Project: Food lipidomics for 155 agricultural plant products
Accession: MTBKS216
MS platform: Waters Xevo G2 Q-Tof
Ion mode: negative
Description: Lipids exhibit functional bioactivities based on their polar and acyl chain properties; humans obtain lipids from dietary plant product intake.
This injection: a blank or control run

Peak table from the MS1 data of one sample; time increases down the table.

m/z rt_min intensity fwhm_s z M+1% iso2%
130.041 10.77 1.3e2 4 - - -
732.437 10.77 8.7e1 2 - - -
136.052 10.78 3.0e2 3 - - -
318.713 10.78 9.6e1 2 - - -
216.903 10.78 1.4e2 3 - - -
671.471 10.79 3.5e2 2 - - -
288.751 10.79 1.8e2 2 - - -
672.458 10.80 1.9e2 1 - - -
124.054 10.80 1.2e2 1 - - -
137.032 10.80 1.1e2 2 - - -
322.712 10.81 3.8e2 1 - - -
127.048 10.81 2.9e2 2 - - -
125.033 10.81 1.2e2 2 - - -
123.056 10.81 1.2e2 2 - - -
169.871 10.81 8.9e1 3 - - -
142.879 10.82 2.6e2 2 - - -
181.934 10.82 2.2e2 2 - - -
157.930 10.82 1.2e2 1 - - -
138.066 10.82 1.1e2 1 - - -
130.042 10.83 1.1e2 3 - - -
673.465 10.84 1.6e2 2 - - -
151.051 10.84 1.5e2 2 - - -
146.963 10.85 2.7e2 2 - - -
199.807 10.85 1.6e2 1 - - -
110.037 10.85 1.9e2 3 - - -
174.954 10.85 1.4e2 2 - - -
219.845 10.86 2.9e2 3 - - -
123.016 10.86 1.6e2 2 - - -
148.052 10.86 1.5e2 3 - - -
146.967 10.87 2.5e2 1 - - -
137.008 10.87 1.7e2 3 - - -
144.877 10.87 1.9e2 3 - - -
195.811 10.87 2.6e2 4 - - -
106.044 10.88 3.6e2 2 - - -
320.715 10.88 3.0e2 2 - - -
136.052 10.88 2.2e2 2 - - -
669.454 10.89 2.6e2 1 - - -
157.929 10.89 1.1e2 3 - - -
691.438 10.89 3.6e2 1 - - -
130.040 10.89 1.2e2 1 - - -
